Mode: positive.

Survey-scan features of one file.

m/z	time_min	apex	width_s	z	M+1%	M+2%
141.093	7.65	1.0e1	4	-	-	-
133.102	7.66	4.6e1	3	-	-	-
453.280	7.66	4.5e1	5	-	-	-
137.135	7.66	4.1e1	7	-	-	-
119.087	7.66	3.9e1	7	-	-	-
480.239	7.66	3.9e1	5	-	-	-
239.067	7.66	2.1e1	5	-	-	-
348.275	7.66	1.6e1	5	-	-	-
171.100	7.66	9.1e0	4	-	-	-
564.140	7.66	8.1e0	3	-	-	-
109.105	7.66	7.7e0	6	-	-	-
113.021	7.66	7.1e0	5	-	-	-
864.405	7.66	6.1e0	6	-	-	-
266.068	7.67	3.3e1	4	-	-	-
159.118	7.67	1.9e1	3	-	-	-
115.968	7.67	1.4e1	7	-	-	-
121.102	7.68	2.9e1	6	-	-	-
181.145	7.68	7.5e0	6	-	-	-
766.421	7.69	7.1e0	5	-	-	-
115.072	7.69	7.1e0	5	-	-	-
167.148	7.70	2.5e1	7	-	-	-
309.104	7.70	2.5e1	9	-	-	-
112.966	7.70	8.1e0	3	-	-	-
486.247	7.71	1.2e1	4	-	-	-
311.102	7.71	8.1e0	4	-	-	-
182.985	7.73	2.1e1	3	-	-	-
484.243	7.74	2.4e1	4	-	-	-
110.019	7.74	2.4e1	14	-	-	-
159.969	7.75	1.7e1	7	-	-	-
186.960	7.76	3.8e1	5	-	-	-
119.084	7.76	2.2e1	2	-	-	-
109.101	7.76	8.1e0	3	-	-	-
112.018	7.77	3.3e1	9	-	-	-
268.079	7.77	3.2e1	4	-	-	-
155.001	7.79	1.8e1	6	-	-	-
236.935	7.79	9.1e0	4	-	-	-
114.971	7.80	1.0e1	7	-	-	-
201.009	7.81	7.1e0	9	-	-	-
158.007	7.83	1.3e1	11	-	-	-
524.274	7.83	9.1e0	5	-	-	-
157.995	7.85	1.2e1	4	-	-	-
684.268	7.86	1.6e1	4	-	-	-
143.959	7.86	1.2e1	6	-	-	-
258.883	7.86	1.2e1	5	-	-	-
680.281	7.87	1.8e1	6	-	-	-
681.267	7.87	1.0e1	5	-	-	-
302.258	7.88	1.9e1	5	-	-	-
608.323	7.89	1.4e1	4	-	-	-
682.273	7.89	1.3e1	4	-	-	-
111.522	7.89	1.2e1	5	-	-	-
171.997	7.90	1.7e1	4	-	-	-
112.523	7.90	1.0e1	6	-	-	-
241.890	7.91	2.1e1	4	-	-	-
487.293	7.91	1.5e1	3	-	-	-
548.300	7.91	6.1e0	5	-	-	-
283.242	7.92	2.6e1	8	-	-	-
111.984	7.92	2.3e1	13	-	-	-
273.233	7.93	1.0e1	6	-	-	-
154.996	7.94	1.7e1	6	-	-	-
143.961	7.95	1.8e1	5	-	-	-
114.974	7.96	1.1e1	3	-	-	-
111.523	7.97	1.1e1	2	-	-	-
145.930	7.97	9.4e0	5	-	-	-
609.279	7.97	6.2e0	5	-	-	-
145.934	7.98	1.8e1	3	-	-	-
172.001	7.98	1.2e1	3	-	-	-
257.235	7.99	2.4e1	6	-	-	-
569.324	7.99	1.0e1	6	-	-	-
115.965	8.04	1.9e1	9	-	-	-
258.232	8.04	9.1e0	4	-	-	-
110.519	8.04	6.1e0	5	-	-	-
567.325	8.05	4.7e1	2	-	-	-
147.970	8.05	6.2e0	3	-	-	-
114.971	8.08	1.9e1	4	-	-	-
115.970	8.08	1.9e1	7	-	-	-
111.985	8.09	2.5e1	10	-	-	-
158.005	8.09	1.6e1	4	-	-	-
130.008	8.11	9.1e0	4	-	-	-
102.031	8.11	6.9e0	3	-	-	-
111.524	8.12	1.4e1	11	-	-	-
102.093	8.12	6.1e0	4	-	-	-
258.891	8.13	1.6e1	4	-	-	-
303.884	8.14	1.0e1	5	-	-	-
154.992	8.15	2.0e1	5	-	-	-
184.990	8.15	1.4e1	8	-	-	-
187.966	8.15	1.3e1	5	-	-	-
149.025	8.19	1.1e1	5	-	-	-
114.969	8.19	1.0e1	4	-	-	-
112.961	8.19	1.7e1	14	-	-	-
236.937	8.19	7.1e0	6	-	-	-
141.960	8.20	5.0e1	7	-	-	-
139.989	8.21	2.3e1	8	-	-	-
115.966	8.21	1.7e1	11	-	-	-
171.995	8.22	1.6e1	7	-	-	-
140.996	8.23	1.4e1	5	-	-	-
282.917	8.24	9.1e0	3	-	-	-
182.988	8.25	2.1e1	4	-	-	-
145.936	8.26	1.5e1	3	-	-	-
111.521	8.26	1.4e1	4	-	-	-
114.973	8.26	9.1e0	6	-	-	-
